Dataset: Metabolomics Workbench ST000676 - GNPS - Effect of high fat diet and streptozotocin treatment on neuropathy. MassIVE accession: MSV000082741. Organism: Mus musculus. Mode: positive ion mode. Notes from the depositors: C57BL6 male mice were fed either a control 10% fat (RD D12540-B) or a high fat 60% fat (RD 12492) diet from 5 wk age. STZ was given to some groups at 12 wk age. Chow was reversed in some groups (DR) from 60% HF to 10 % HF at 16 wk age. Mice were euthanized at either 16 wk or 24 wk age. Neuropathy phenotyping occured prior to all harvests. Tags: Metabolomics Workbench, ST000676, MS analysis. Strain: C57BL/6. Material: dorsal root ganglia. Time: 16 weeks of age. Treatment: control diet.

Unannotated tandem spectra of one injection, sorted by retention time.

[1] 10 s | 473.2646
59.0613 = 100, 88.1097 = 5, 301.1299 = 14, 361.1772 = 15, 368.8833 = 5, 368.9741 = 7, 410.9655 = 17, 412.9483 = 6, 413.2462 = 9, 456.2437 = 4

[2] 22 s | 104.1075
58.0664 = 29, 59.0743 = 3, 60.0820 = 40, 104.1053 = 100

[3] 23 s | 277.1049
112.8958 = 61, 136.9401 = 4, 277.1041 = 100

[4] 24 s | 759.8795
136.9392 = 17, 218.9436 = 16, 234.9157 = 18, 292.8747 = 28, 300.9455 = 15, 308.8490 = 14, 316.9221 = 33, 317.9205 = 11, 332.8946 = 17, 480.9293 = 15, 481.9286 = 18, 578.9042 = 13, 579.9020 = 26, 759.8823 = 100

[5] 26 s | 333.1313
136.9396 = 100, 234.9164 = 68, 333.1323 = 41

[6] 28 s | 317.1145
136.9401 = 100, 218.9435 = 52, 234.9170 = 24, 317.1151 = 80

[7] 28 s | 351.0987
59.0633 = 2, 112.8962 = 7, 136.9420 = 2, 186.9998 = 2, 253.0815 = 3, 268.8320 = 6, 268.9989 = 7, 269.1076 = 2, 291.0806 = 2, 292.1996 = 3, 300.7722 = 1, 316.2031 = 2, 334.2135 = 10, 351.0998 = 100

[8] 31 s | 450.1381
74.0982 = 8, 75.1008 = 2, 125.0970 = 1, 136.9370 = 1, 299.1378 = 2, 303.1923 = 2, 376.2545 = 3, 377.2595 = 9, 377.2832 = 1, 394.0803 = 1, 415.2390 = 1, 433.2121 = 17, 433.2490 = 1, 450.1382 = 100

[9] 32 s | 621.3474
136.9397 = 5, 234.9190 = 5, 330.1582 = 41, 414.2104 = 5, 415.2231 = 11, 425.1364 = 100, 463.0915 = 2, 561.0874 = 2

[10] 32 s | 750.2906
364.1187 = 100, 425.1347 = 25, 750.2883 = 25

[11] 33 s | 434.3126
59.0625 = 13, 119.0850 = 3, 120.0891 = 2, 121.0919 = 1, 135.0787 = 1, 136.0837 = 1, 283.1417 = 1, 376.2590 = 2, 417.2156 = 12, 434.3125 = 100

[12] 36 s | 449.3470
74.0976 = 11, 133.0659 = 1, 293.1843 = 1, 297.1348 = 1, 298.1305 = 1, 302.1889 = 1, 376.2601 = 11, 432.1984 = 1, 432.2280 = 1, 449.3498 = 100

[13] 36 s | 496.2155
398.2419 = 13, 414.2155 = 100

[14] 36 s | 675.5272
140.1438 = 2, 263.7278 = 1, 300.2776 = 35, 376.2567 = 20, 425.1338 = 2, 437.2026 = 2, 453.1592 = 2, 460.4107 = 14, 486.4399 = 5, 487.9043 = 55, 488.4020 = 3, 599.5493 = 27, 673.3700 = 2, 675.5284 = 100

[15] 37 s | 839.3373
425.1364 = 30, 453.1675 = 100, 463.3648 = 13, 464.3676 = 14, 839.3392 = 20

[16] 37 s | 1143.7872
376.2601 = 34, 393.2863 = 73, 751.5101 = 28, 768.5385 = 100, 1143.7968 = 29

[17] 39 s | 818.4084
119.0839 = 8, 135.0789 = 2, 281.1367 = 6, 387.1807 = 27, 404.2067 = 15, 414.2199 = 2, 415.2096 = 100, 432.2374 = 54, 633.5857 = 6

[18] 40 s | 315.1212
77.0385 = 3, 105.0320 = 13, 149.0590 = 100, 162.1305 = 3, 187.1121 = 9, 199.1198 = 4, 242.1967 = 2, 280.2319 = 2, 298.2440 = 3

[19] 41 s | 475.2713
59.0625 = 8, 60.0658 = 2, 88.1128 = 1, 100.1122 = 5, 119.0856 = 2, 120.0883 = 1, 292.2004 = 1, 293.1841 = 1, 302.1853 = 1, 376.2589 = 42, 415.2101 = 3, 416.2157 = 4, 475.2710 = 100

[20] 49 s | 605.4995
230.2484 = 74, 376.2599 = 2, 556.8316 = 3, 605.5001 = 100

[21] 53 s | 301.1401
58.0679 = 12, 59.0711 = 1, 140.1435 = 9, 141.1482 = 3, 180.9771 = 1, 209.1486 = 3, 210.1544 = 1, 235.1660 = 3, 236.1652 = 2, 240.2329 = 2, 264.2358 = 3, 275.1990 = 1, 283.2570 = 1, 301.1419 = 100

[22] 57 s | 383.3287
59.0618 = 2, 81.0696 = 1, 135.1194 = 1, 143.0907 = 1, 149.0593 = 1, 185.1456 = 1, 213.1691 = 1, 247.2510 = 1, 301.1382 = 25, 322.9749 = 1, 347.3103 = 1, 365.1927 = 2, 365.3087 = 1, 383.3308 = 100

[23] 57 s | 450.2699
55.0571 = 3, 59.0607 = 3, 83.0875 = 11, 101.0967 = 5, 119.0845 = 50, 163.0962 = 4, 207.0871 = 6, 245.1813 = 3, 289.1647 = 8, 389.2425 = 29, 432.3210 = 3, 433.1742 = 100, 433.2411 = 91, 450.2701 = 77

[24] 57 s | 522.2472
105.0697 = 13, 119.0477 = 12, 201.1281 = 32, 202.1333 = 19, 265.1119 = 14, 304.1980 = 45, 305.2046 = 61, 305.2426 = 8, 385.1751 = 18, 399.1413 = 10, 505.2245 = 100, 505.3239 = 57, 505.3524 = 15, 522.2510 = 59

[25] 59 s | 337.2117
59.0628 = 87, 133.0639 = 2, 161.0940 = 2, 203.1417 = 2, 215.1130 = 7, 277.1447 = 2, 279.0907 = 9, 281.1755 = 3, 319.2615 = 6, 337.2126 = 100

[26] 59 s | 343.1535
77.0414 = 2, 105.0339 = 25, 163.0742 = 100, 201.1239 = 4, 256.1587 = 2, 301.1491 = 5, 302.1417 = 17, 308.2610 = 4, 326.1596 = 8, 326.1731 = 3, 326.2808 = 2, 343.1529 = 20

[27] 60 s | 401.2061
59.0635 = 53, 88.1153 = 41, 89.1143 = 11, 89.1229 = 2, 296.9494 = 8, 319.1128 = 8, 328.2970 = 4, 341.0839 = 3, 341.0922 = 5, 341.1046 = 5, 365.3144 = 1, 384.2766 = 4, 384.3001 = 3, 401.2097 = 100

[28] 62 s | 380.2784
60.0842 = 6, 88.1138 = 5, 102.1301 = 100, 104.9522 = 3, 149.0195 = 8, 205.0844 = 7, 232.0796 = 3, 251.0465 = 22, 256.9611 = 6, 279.1561 = 6, 318.2425 = 4, 338.9556 = 5, 363.3110 = 6, 380.2795 = 32

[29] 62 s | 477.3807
89.0600 = 1, 102.1261 = 13, 304.2034 = 1, 321.2776 = 2, 363.3138 = 1, 376.2492 = 3, 460.2434 = 3, 460.2797 = 3, 475.8175 = 1, 477.3839 = 100

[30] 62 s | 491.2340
59.0628 = 12, 85.0265 = 2, 116.1343 = 1, 277.1516 = 2, 431.0059 = 11, 447.1537 = 11, 474.3054 = 6, 474.3285 = 3, 491.2340 = 100

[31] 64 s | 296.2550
121.0289 = 3, 149.0235 = 100, 205.0845 = 19, 279.1587 = 22, 296.2563 = 42

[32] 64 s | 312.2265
91.0587 = 5, 121.0314 = 4, 123.1141 = 5, 149.0605 = 4, 267.1673 = 13, 271.0123 = 4, 277.1766 = 4, 277.2048 = 4, 282.2033 = 7, 294.2824 = 45, 295.1866 = 16, 295.2046 = 11, 295.2323 = 18, 312.2284 = 100

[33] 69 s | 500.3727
88.1129 = 3, 102.1042 = 1, 102.1294 = 50, 228.2693 = 2, 274.2634 = 2, 359.2545 = 4, 359.2675 = 1, 399.2627 = 1, 440.0236 = 2, 465.3673 = 2, 483.3128 = 2, 500.3661 = 100

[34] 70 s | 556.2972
228.1356 = 5, 257.1385 = 35, 266.1507 = 5, 273.1331 = 14, 371.2250 = 8, 380.1512 = 19, 397.1494 = 4, 398.1592 = 14, 414.1371 = 4, 414.1568 = 5, 415.2674 = 10, 522.2852 = 7, 539.3846 = 7, 556.2906 = 100

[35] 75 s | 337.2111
59.0629 = 100, 179.1086 = 4, 203.1434 = 4, 255.1395 = 4, 266.1985 = 5, 279.0876 = 6, 279.1010 = 4, 296.2421 = 12, 319.2615 = 3, 337.2126 = 84

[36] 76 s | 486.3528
88.1134 = 36, 375.2791 = 2, 399.2501 = 3, 427.2338 = 2, 484.7879 = 1, 486.3536 = 100

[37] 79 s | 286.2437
59.0618 = 6, 81.0725 = 2, 107.0850 = 2, 184.1218 = 3, 185.1237 = 5, 251.1187 = 2, 251.2027 = 5, 256.1971 = 2, 268.2480 = 2, 268.2657 = 2, 268.3000 = 2, 269.2130 = 10, 269.2473 = 12, 286.2441 = 100

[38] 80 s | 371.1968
59.0629 = 25, 147.1140 = 3, 172.1221 = 6, 215.0820 = 12, 257.2167 = 6, 259.1887 = 5, 285.2590 = 6, 286.2420 = 17, 313.2662 = 4, 314.2773 = 14, 353.3006 = 4, 354.2903 = 5, 354.3195 = 7, 371.2000 = 100

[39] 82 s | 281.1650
94.0384 = 3, 121.0315 = 5, 122.0337 = 3, 123.0310 = 3, 149.0226 = 62, 150.0269 = 77, 151.0277 = 100, 205.0905 = 3, 206.0894 = 8, 207.0911 = 22, 245.2221 = 2, 263.2355 = 6, 281.1661 = 35

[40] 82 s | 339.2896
121.0298 = 38, 121.0674 = 18, 149.0593 = 100, 149.0960 = 25, 161.0947 = 24, 189.1271 = 30, 219.0167 = 12, 256.9600 = 44, 267.1361 = 52, 278.1311 = 12, 293.1451 = 28, 321.1748 = 13, 321.1911 = 16, 321.2880 = 27

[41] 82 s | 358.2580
165.0582 = 10, 179.1078 = 9, 221.1156 = 16, 249.1856 = 12, 253.1430 = 23, 256.9642 = 50, 281.2126 = 36, 284.2285 = 7, 285.2441 = 21, 305.2766 = 9, 309.2067 = 96, 309.2422 = 14, 341.0948 = 100, 341.1495 = 8

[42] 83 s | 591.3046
89.0610 = 6, 133.0850 = 5, 134.0905 = 5, 201.1306 = 4, 221.1306 = 6, 291.2283 = 7, 291.2458 = 4, 292.2324 = 18, 447.2577 = 5, 448.2549 = 10, 494.4112 = 5, 504.3054 = 12, 574.3984 = 77, 591.3052 = 100

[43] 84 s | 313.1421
91.0557 = 49, 121.0291 = 13, 149.0233 = 77, 149.0598 = 32, 170.0455 = 3, 191.0672 = 2, 205.0851 = 18, 212.1256 = 2, 239.0702 = 8, 255.2495 = 5, 271.2458 = 3, 294.8746 = 2, 313.1446 = 100

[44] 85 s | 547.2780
59.0635 = 10, 165.0871 = 2, 184.0730 = 8, 185.0705 = 4, 210.1184 = 2, 247.2017 = 2, 248.2027 = 3, 291.2418 = 2, 292.2426 = 5, 404.2340 = 3, 529.3940 = 3, 530.2615 = 2, 530.3763 = 22, 547.2780 = 100

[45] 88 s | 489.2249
59.0682 = 3, 105.0703 = 99, 119.0474 = 25, 119.0517 = 12, 249.1072 = 9, 265.1399 = 7, 369.1675 = 51, 383.1317 = 4, 383.1511 = 4, 392.3416 = 100, 402.3313 = 44, 409.3622 = 22, 409.3739 = 31, 472.2787 = 19

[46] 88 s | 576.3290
88.1137 = 22, 150.0262 = 2, 177.1202 = 3, 279.1496 = 8, 280.1569 = 3, 283.1796 = 3, 435.2587 = 3, 479.3857 = 9, 479.4005 = 14, 496.4217 = 33, 515.3694 = 3, 518.3339 = 18, 559.3727 = 5, 576.3289 = 100

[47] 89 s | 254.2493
55.0594 = 4, 57.0742 = 2, 69.0724 = 5, 81.0738 = 3, 84.0791 = 1, 149.1234 = 8, 171.1392 = 3, 171.9979 = 4, 172.1699 = 4, 212.1001 = 6, 236.2419 = 2, 237.1735 = 16, 254.2477 = 100

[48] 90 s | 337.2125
59.0628 = 100, 135.0794 = 3, 149.0924 = 4, 215.1500 = 6, 279.0921 = 6, 319.2155 = 2, 337.2139 = 92

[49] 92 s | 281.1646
93.0339 = 3, 121.0286 = 5, 122.0302 = 6, 123.0320 = 3, 149.0235 = 68, 150.0255 = 92, 151.0281 = 100, 155.1177 = 4, 205.0886 = 5, 206.0835 = 11, 207.0909 = 28, 239.1419 = 3, 263.2394 = 3, 281.1653 = 41

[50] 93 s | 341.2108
88.1115 = 6, 107.0509 = 12, 135.0780 = 14, 149.0573 = 8, 149.0754 = 7, 163.1096 = 74, 173.0937 = 8, 184.1105 = 44, 212.1454 = 20, 219.1389 = 100, 268.2049 = 47, 282.2548 = 15, 323.3019 = 9, 324.2727 = 6

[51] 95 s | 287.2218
111.1152 = 71, 199.1676 = 54, 203.1398 = 64, 213.1219 = 56, 228.1577 = 25, 228.2291 = 56, 245.1530 = 92, 252.2099 = 42, 269.1965 = 25, 269.2052 = 25, 269.2437 = 22, 270.2138 = 38, 270.2446 = 100, 270.2800 = 22

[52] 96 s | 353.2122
59.0654 = 4, 107.0491 = 4, 121.0295 = 10, 135.0830 = 10, 147.0743 = 6, 149.0583 = 15, 175.1143 = 17, 189.1217 = 10, 211.0789 = 5, 231.1308 = 4, 255.1348 = 5, 293.1795 = 16, 335.2048 = 6, 353.2157 = 100

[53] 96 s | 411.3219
59.0624 = 62, 71.0639 = 5, 121.0347 = 5, 132.1493 = 2, 149.0535 = 5, 149.0614 = 17, 201.1244 = 9, 351.2188 = 45, 376.2401 = 16, 393.2729 = 12, 411.3223 = 100

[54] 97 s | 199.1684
54.9865 = 12, 71.9527 = 8, 98.9763 = 100, 111.1156 = 14, 115.0517 = 8, 116.9511 = 14, 123.0825 = 4, 129.1013 = 6, 140.0027 = 36, 157.0995 = 16, 157.9763 = 36, 158.0114 = 52, 180.9749 = 20, 181.1268 = 7

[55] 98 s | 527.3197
59.0628 = 2, 121.0948 = 2, 135.0786 = 4, 149.0912 = 5, 191.1450 = 50, 398.1608 = 2, 454.2374 = 3, 483.1588 = 7, 483.1734 = 16, 483.1833 = 2, 510.2968 = 16, 510.3640 = 1, 510.4272 = 6, 527.3238 = 100

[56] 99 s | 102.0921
57.0725 = 2, 58.0678 = 2, 60.0469 = 100, 60.0841 = 19, 84.0826 = 2, 102.0919 = 79

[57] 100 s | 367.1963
59.0642 = 1, 88.1134 = 35, 89.1156 = 13, 191.0344 = 2, 219.0661 = 3, 279.1009 = 1, 301.1354 = 1, 301.1648 = 1, 322.2992 = 1, 322.3185 = 3, 349.2229 = 5, 349.3230 = 1, 350.2971 = 2, 367.1943 = 100

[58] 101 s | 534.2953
86.1003 = 1, 104.1068 = 3, 256.2597 = 1, 256.2962 = 1, 475.2178 = 11, 475.2334 = 5, 475.2803 = 1, 499.3261 = 1, 517.3131 = 2, 534.2892 = 100

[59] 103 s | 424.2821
89.0614 = 4, 98.9843 = 3, 133.0845 = 5, 155.0096 = 29, 177.1096 = 3, 239.1482 = 22, 253.2518 = 9, 407.2560 = 100, 407.3352 = 34, 424.2815 = 39

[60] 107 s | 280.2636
121.0287 = 5, 122.0316 = 4, 149.0231 = 100, 150.0265 = 97, 205.0854 = 5, 206.0894 = 17, 280.2623 = 3

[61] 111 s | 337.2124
59.0625 = 100, 151.0872 = 2, 279.0992 = 6, 319.2025 = 2, 320.2897 = 11, 337.2116 = 82

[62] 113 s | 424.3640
57.0751 = 6, 89.0582 = 4, 95.0880 = 5, 133.0840 = 9, 155.0086 = 32, 239.1507 = 11, 239.1604 = 4, 253.2466 = 5, 253.2629 = 5, 301.2729 = 6, 323.2197 = 4, 363.3107 = 4, 407.2544 = 100, 407.3352 = 89

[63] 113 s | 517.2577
104.1057 = 6, 105.0688 = 5, 119.0842 = 22, 133.0644 = 4, 161.0237 = 3, 249.1116 = 5, 263.1346 = 4, 397.1994 = 5, 414.2675 = 11, 457.2802 = 5, 457.3069 = 7, 458.2857 = 35, 458.3155 = 4, 517.2538 = 100

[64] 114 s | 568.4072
184.0727 = 11, 492.3436 = 6, 510.3542 = 100, 568.4059 = 16

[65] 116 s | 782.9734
104.1106 = 5, 184.0738 = 5, 510.3574 = 99, 511.3398 = 10, 529.3253 = 16, 529.3390 = 4, 548.3040 = 3, 782.9809 = 100

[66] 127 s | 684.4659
104.1065 = 3, 184.0733 = 6, 429.0930 = 2, 492.3449 = 5, 510.3532 = 82, 684.4651 = 100

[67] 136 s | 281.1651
121.0286 = 4, 122.0326 = 6, 149.0225 = 53, 150.0256 = 84, 151.0280 = 100, 205.0822 = 2, 206.0909 = 11, 207.0906 = 24, 263.2353 = 3, 281.1691 = 33

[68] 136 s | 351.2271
59.0602 = 3, 85.0484 = 2, 89.0611 = 3, 109.1021 = 5, 123.1216 = 2, 127.0732 = 58, 152.1026 = 10, 212.2118 = 3, 239.1961 = 43, 309.2027 = 6, 310.1631 = 32, 334.2296 = 8, 334.3041 = 16, 351.2234 = 100

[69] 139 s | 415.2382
59.0617 = 5, 88.1121 = 5, 119.0919 = 8, 207.1128 = 2, 281.1441 = 4, 295.1944 = 100, 296.2144 = 9, 313.1916 = 4, 355.2103 = 28, 355.2387 = 6, 357.3532 = 6, 380.3492 = 5

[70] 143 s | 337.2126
59.0631 = 98, 279.0912 = 6, 280.3016 = 4, 337.2162 = 100

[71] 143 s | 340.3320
59.0632 = 63, 81.0718 = 1, 88.1195 = 1, 195.1022 = 1, 253.1649 = 3, 266.2855 = 2, 282.2785 = 42, 287.1621 = 4, 305.2398 = 8, 322.2761 = 3, 322.3125 = 12, 323.2131 = 4, 323.3006 = 6, 340.3327 = 100

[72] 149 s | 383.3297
135.0780 = 1, 149.0590 = 1, 157.0941 = 2, 163.1083 = 1, 179.1744 = 1, 261.1767 = 3, 270.2711 = 1, 301.1391 = 41, 322.9911 = 1, 323.2246 = 3, 323.3120 = 2, 365.2936 = 2, 365.3632 = 3, 383.3309 = 100

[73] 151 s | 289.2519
107.0487 = 41, 121.0596 = 3, 121.0720 = 5, 133.1027 = 4, 135.0790 = 56, 149.0953 = 11, 163.1095 = 100, 177.1312 = 7, 187.1190 = 4, 205.1164 = 3, 205.1554 = 21, 272.1513 = 13, 272.2339 = 4, 289.2503 = 72

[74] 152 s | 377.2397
59.0679 = 4, 173.0939 = 4, 185.0924 = 3, 217.0495 = 4, 217.0656 = 4, 256.9648 = 35, 261.0399 = 13, 317.0144 = 3, 336.1797 = 24, 336.2013 = 2, 337.1825 = 2, 359.2808 = 2, 359.3718 = 4, 377.2435 = 100

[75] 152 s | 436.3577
125.0021 = 11, 149.0251 = 3, 166.9563 = 2, 167.1582 = 3, 217.0487 = 10, 261.0399 = 12, 376.1362 = 5, 376.2711 = 6, 377.1198 = 10, 378.2511 = 3, 419.3203 = 8, 419.3449 = 6, 419.3983 = 5, 436.3541 = 100

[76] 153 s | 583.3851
163.1105 = 2, 203.1444 = 5, 219.1722 = 100, 270.2804 = 8, 271.2823 = 2, 479.2479 = 7, 523.2924 = 2, 583.3796 = 67

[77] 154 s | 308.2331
79.0567 = 7, 84.0961 = 5, 87.0475 = 7, 95.0861 = 2, 123.0869 = 9, 151.1021 = 12, 166.0813 = 3, 273.1408 = 3, 290.1974 = 13, 291.1884 = 10, 291.2534 = 10, 308.2356 = 100

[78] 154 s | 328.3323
59.0633 = 94, 270.2794 = 12, 292.3058 = 2, 310.3123 = 12, 311.2935 = 8, 328.3302 = 100

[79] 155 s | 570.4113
251.7335 = 3, 292.2624 = 5, 292.2817 = 3, 301.1406 = 100, 459.0264 = 3, 570.4039 = 26

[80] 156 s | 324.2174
57.0768 = 2, 149.0218 = 42, 205.0795 = 13, 263.9838 = 4, 279.1599 = 39, 282.1554 = 4, 289.1521 = 9, 307.1893 = 3, 307.2140 = 6, 324.2133 = 100

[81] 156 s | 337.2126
59.0635 = 100, 279.0936 = 8, 337.2103 = 68

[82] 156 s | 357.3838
88.1133 = 100, 270.2795 = 18, 298.2822 = 3, 339.3779 = 6, 340.3519 = 4, 357.3854 = 45

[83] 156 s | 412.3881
59.0636 = 25, 88.1156 = 11, 102.1288 = 3, 123.1184 = 7, 143.1117 = 4, 353.2669 = 18, 377.2406 = 11, 377.3448 = 36, 395.3110 = 18, 412.3938 = 100

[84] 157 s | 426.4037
57.0779 = 2, 59.0630 = 9, 88.1158 = 10, 111.1170 = 8, 366.2384 = 20, 367.2913 = 15, 368.3375 = 15, 368.3602 = 55, 373.3565 = 15, 391.3601 = 16, 391.3766 = 11, 409.2829 = 11, 409.3717 = 100

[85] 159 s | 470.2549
113.0608 = 23, 151.1492 = 13, 247.1286 = 21, 309.2093 = 57, 383.2993 = 36, 383.3214 = 21, 403.3147 = 22, 410.2450 = 33, 429.2528 = 22, 453.2094 = 29, 453.2401 = 38, 453.3657 = 29, 453.3904 = 17, 470.2542 = 100

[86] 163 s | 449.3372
59.0623 = 34, 88.1174 = 2, 97.0790 = 2, 348.2223 = 6, 349.2458 = 2, 351.3539 = 2, 367.2410 = 2, 431.3335 = 1, 449.3339 = 100

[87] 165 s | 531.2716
119.0849 = 25, 133.0643 = 5, 235.1464 = 2, 235.1621 = 1, 237.1560 = 1, 237.1707 = 1, 263.1299 = 6, 307.1298 = 1, 397.1991 = 9, 411.1799 = 4, 471.2009 = 2, 471.2686 = 2, 472.2827 = 2, 531.2740 = 100

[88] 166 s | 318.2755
99.0484 = 1, 121.0317 = 1, 123.0769 = 1, 149.0574 = 2, 152.0187 = 1, 216.9432 = 1, 255.9889 = 1, 256.9529 = 1, 257.9680 = 2, 259.1364 = 1, 283.1573 = 4, 301.1679 = 2, 301.1912 = 1, 318.2773 = 100

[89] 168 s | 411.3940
59.0632 = 27, 95.0895 = 2, 132.1413 = 4, 177.1678 = 7, 223.0930 = 3, 260.2487 = 24, 301.1441 = 4, 351.1939 = 4, 352.1918 = 2, 393.3782 = 2, 394.3088 = 6, 394.3215 = 4, 394.3474 = 2, 411.3949 = 100

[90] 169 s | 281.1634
121.0277 = 6, 122.0319 = 3, 123.0330 = 4, 149.0228 = 50, 150.0259 = 71, 151.0275 = 100, 205.0850 = 3, 206.0896 = 5, 207.0907 = 18, 239.1511 = 2, 281.1633 = 17

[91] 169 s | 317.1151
55.0615 = 1, 59.0630 = 2, 98.9728 = 2, 121.0310 = 5, 149.0586 = 16, 161.1242 = 2, 197.0959 = 2, 240.1530 = 3, 256.9648 = 13, 258.2514 = 1, 282.2506 = 1, 299.2335 = 6, 300.2102 = 2, 317.1140 = 100
